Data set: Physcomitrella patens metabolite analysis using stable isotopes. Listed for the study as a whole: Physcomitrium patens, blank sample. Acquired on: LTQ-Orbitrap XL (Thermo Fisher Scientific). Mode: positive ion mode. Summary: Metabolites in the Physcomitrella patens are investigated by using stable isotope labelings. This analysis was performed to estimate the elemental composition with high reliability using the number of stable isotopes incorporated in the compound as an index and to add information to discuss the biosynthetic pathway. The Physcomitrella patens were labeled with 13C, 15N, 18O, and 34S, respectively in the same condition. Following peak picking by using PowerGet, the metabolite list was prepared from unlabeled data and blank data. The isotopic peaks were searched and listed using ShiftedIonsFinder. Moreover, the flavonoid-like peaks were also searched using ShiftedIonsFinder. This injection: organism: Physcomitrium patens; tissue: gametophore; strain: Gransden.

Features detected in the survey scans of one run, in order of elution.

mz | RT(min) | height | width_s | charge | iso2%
425.202 | 28.54 | 3.1e6 | 11 | 1 | 2
673.255 | 28.54 | 2.3e6 | 11 | 1 | 6
317.123 | 28.54 | 1.8e6 | 11 | 1 | -
247.045 | 28.54 | 1.6e6 | 13 | 1 | -
231.050 | 28.54 | 1.5e6 | 13 | 1 | -
1273.592 | 28.54 | 1.5e6 | 9 | 1 | 22
333.118 | 28.54 | 1.3e6 | 13 | 1 | -
201.039 | 28.54 | 1.2e6 | 13 | 1 | -
470.260 | 28.54 | 1.0e6 | 13 | 1 | 2
305.123 | 28.54 | 9.9e5 | 13 | 1 | -
335.134 | 28.54 | 9.7e5 | 13 | 1 | -
866.423 | 28.87 | 1.4e6 | 9 | 1 | 10
177.149 | 28.87 | 1.1e6 | 11 | 1 | -
539.248 | 29.02 | 1.3e7 | 10 | 1 | 6
271.242 | 29.08 | 2.6e6 | 12 | 1 | 2
619.276 | 29.17 | 1.4e6 | 44 | 1 | 7
171.149 | 29.42 | 5.6e6 | 10 | 1 | -
539.249 | 29.70 | 5.8e6 | 10 | 1 | -
264.232 | 29.70 | 1.0e6 | 10 | 1 | 1
541.264 | 29.70 | 9.4e5 | 10 | 1 | 5
207.102 | 29.83 | 1.4e6 | 13 | 1 | -
271.242 | 30.04 | 4.8e6 | 9 | 1 | 2
571.087 | 30.10 | 3.1e6 | 13 | 1 | 6
207.102 | 30.22 | 1.2e6 | 5 | 1 | -
334.186 | 30.24 | 3.4e6 | 11 | 1 | 1
619.276 | 30.24 | 3.1e6 | 19 | 1 | 7
189.091 | 30.27 | 1.7e6 | 11 | 1 | -
225.112 | 30.27 | 1.2e6 | 9 | 1 | -
571.087 | 30.60 | 2.6e6 | 14 | 1 | -
573.103 | 30.77 | 1.7e6 | 19 | 1 | 6
244.191 | 31.62 | 3.0e6 | 10 | 1 | 1
287.237 | 31.99 | 1.1e6 | 13 | 1 | 2
1151.642 | 33.99 | 3.0e6 | 14 | 3 | -
864.483 | 33.99 | 1.3e6 | 14 | 2 | -
228.268 | 34.54 | 2.5e6 | 10 | 1 | 1
187.126 | 34.86 | 4.1e6 | 14 | 1 | 4
318.300 | 35.01 | 3.7e6 | 9 | 1 | 2
1146.310 | 35.21 | 1.9e6 | 14 | 3 | -
228.196 | 35.62 | 4.6e6 | 19 | 1 | 1
199.180 | 35.69 | 9.7e6 | 14 | 1 | 1
199.133 | 35.92 | 2.1e6 | 14 | 1 | -
1098.335 | 36.53 | 2.9e6 | 15 | 1 | -
1098.085 | 36.53 | 2.2e6 | 18 | 2 | -
1098.836 | 36.53 | 1.7e6 | 18 | 1 | -
432.238 | 37.01 | 2.1e6 | 16 | 1 | 3
387.180 | 37.04 | 1.1e7 | 12 | 1 | 2
404.207 | 37.04 | 4.4e6 | 16 | 1 | 2
790.380 | 37.04 | 3.6e6 | 12 | 1 | 13
489.227 | 37.04 | 1.5e6 | 8 | 1 | 5
249.206 | 37.25 | 4.6e6 | 18 | 1 | 1
266.233 | 37.29 | 1.2e6 | 18 | 1 | -
294.264 | 37.29 | 1.2e6 | 18 | 1 | 1
219.187 | 37.74 | 1.8e6 | 12 | 1 | -
256.300 | 37.90 | 1.5e6 | 9 | 1 | -
225.196 | 38.09 | 2.0e7 | 14 | 1 | 1
449.385 | 38.09 | 7.2e6 | 10 | 1 | 3
599.409 | 38.14 | 1.1e7 | 18 | 1 | 9
1133.678 | 38.53 | 1.4e6 | 24 | 3 | -
1160.636 | 39.18 | 1.1e6 | 19 | 2 | -
599.410 | 39.18 | 9.9e5 | 31 | 1 | 10
1160.885 | 39.23 | 1.4e6 | 19 | 2 | -
680.486 | 39.65 | 1.2e6 | 49 | 1 | 12
520.340 | 39.79 | 3.9e6 | 13 | 1 | 4
544.340 | 39.86 | 2.1e6 | 13 | 1 | 5
275.201 | 39.86 | 1.1e6 | 15 | 1 | 2
502.293 | 40.01 | 9.3e5 | 12 | 1 | 3
1156.638 | 40.25 | 9.3e5 | 25 | 2 | -
544.341 | 40.40 | 2.0e6 | 12 | 1 | 4
215.158 | 40.43 | 8.0e6 | 12 | 1 | 4
599.410 | 40.74 | 1.6e7 | 12 | 1 | 10
284.331 | 40.90 | 1.8e6 | 12 | 1 | 2
617.515 | 40.97 | 1.2e6 | 234 | 1 | 10
1128.681 | 41.08 | 2.0e6 | 42 | 3 | -
271.242 | 41.18 | 8.7e6 | 15 | 1 | 2
289.253 | 41.18 | 1.5e6 | 15 | 1 | 2
1128.347 | 41.25 | 1.1e6 | 42 | - | -
440.410 | 41.72 | 1.4e6 | 11 | 1 | 4
454.293 | 41.75 | 2.2e6 | 11 | 1 | 2
587.468 | 41.75 | 9.3e5 | 184 | 1 | -
496.341 | 42.33 | 8.1e6 | 12 | 1 | 3
583.415 | 42.36 | 2.2e7 | 14 | 1 | 10
336.239 | 42.44 | 1.1e6 | 9 | 1 | -
522.357 | 42.83 | 1.0e6 | 13 | 1 | 4
170.097 | 42.87 | 9.3e5 | 9 | 1 | -
354.286 | 43.26 | 1.0e6 | 12 | 1 | -
287.237 | 43.58 | 1.0e6 | 16 | 1 | 2
790.523 | 43.81 | 2.0e6 | 32 | 1 | 34
200.201 | 44.13 | 1.1e6 | 9 | - | -
468.441 | 44.17 | 1.4e6 | 11 | 1 | 4
200.201 | 44.32 | 2.4e7 | 14 | 1 | 1
613.483 | 45.33 | 1.3e6 | 90 | 1 | 10
594.377 | 45.50 | 2.3e6 | 18 | 1 | 5
678.471 | 45.67 | 4.2e6 | 38 | 1 | 12
601.426 | 46.14 | 1.8e6 | 13 | 1 | 9
583.415 | 46.14 | 1.7e6 | 13 | 1 | 10
396.332 | 46.21 | 1.0e6 | 15 | 1 | 2
805.537 | 46.31 | 4.2e6 | 35 | 1 | 8
804.539 | 46.31 | 2.9e6 | 38 | - | -
364.270 | 46.80 | 1.0e6 | 13 | 1 | -
852.539 | 46.90 | 1.5e6 | 29 | 1 | 42
666.435 | 46.97 | 1.2e6 | 14 | 1 | 8
583.416 | 47.43 | 1.1e6 | 13 | 1 | -
686.440 | 47.43 | 1.0e6 | 13 | 1 | 7
338.342 | 47.46 | 1.0e7 | 61 | 1 | 3
551.426 | 47.79 | 8.4e6 | 71 | 1 | -
568.429 | 47.82 | 1.3e6 | 82 | - | -
728.488 | 48.18 | 1.0e6 | 17 | 1 | 9
796.479 | 48.51 | 1.2e6 | 14 | 1 | 11
603.431 | 48.78 | 1.5e6 | 38 | 1 | 67
284.296 | 48.96 | 1.5e6 | 29 | 1 | 2
684.426 | 49.14 | 1.3e6 | 18 | 1 | 9
226.160 | 49.41 | 3.1e6 | 11 | 1 | 1
228.233 | 49.68 | 8.5e6 | 13 | 1 | 1
838.526 | 49.71 | 1.2e6 | 18 | 1 | 13
601.427 | 49.94 | 2.5e6 | 29 | 1 | 81
605.436 | 49.94 | 1.4e6 | 24 | 1 | 20
762.494 | 49.94 | 1.2e6 | 27 | 1 | 36
409.275 | 50.08 | 1.1e6 | 17 | 1 | 4
599.411 | 50.15 | 2.5e6 | 44 | 1 | -
274.160 | 50.48 | 2.2e6 | 13 | 1 | 2
585.453 | 50.48 | 1.3e6 | 31 | 1 | 9
583.416 | 50.58 | 1.1e6 | 20 | 1 | -
551.426 | 50.85 | 1.8e6 | 97 | 1 | 9
726.472 | 50.85 | 1.6e6 | 30 | 1 | 9
589.484 | 51.52 | 1.7e6 | 59 | 1 | 8
619.437 | 51.67 | 1.0e6 | 14 | 1 | 9
280.264 | 51.82 | 1.8e6 | 14 | 1 | 2
583.416 | 51.90 | 9.9e5 | 28 | 1 | -
599.411 | 54.36 | 1.6e7 | 36 | 1 | 11
583.416 | 54.36 | 2.6e6 | 30 | 1 | 52
282.222 | 54.51 | 8.3e6 | 7 | 1 | 2
282.226 | 54.60 | 1.0e7 | 11 | 1 | -
600.423 | 54.60 | 4.2e6 | 21 | 1 | -
282.284 | 55.37 | 3.0e6 | 16 | 1 | 2
593.285 | 56.44 | 1.9e6 | 17 | 1 | 7
820.606 | 56.76 | 1.2e6 | 28 | 1 | 14
748.487 | 56.85 | 3.6e6 | 8 | 1 | -
650.448 | 56.85 | 1.6e6 | 6 | 1 | 5
583.424 | 56.85 | 9.8e5 | 23 | 1 | 7
430.253 | 56.88 | 2.0e6 | 6 | - | -
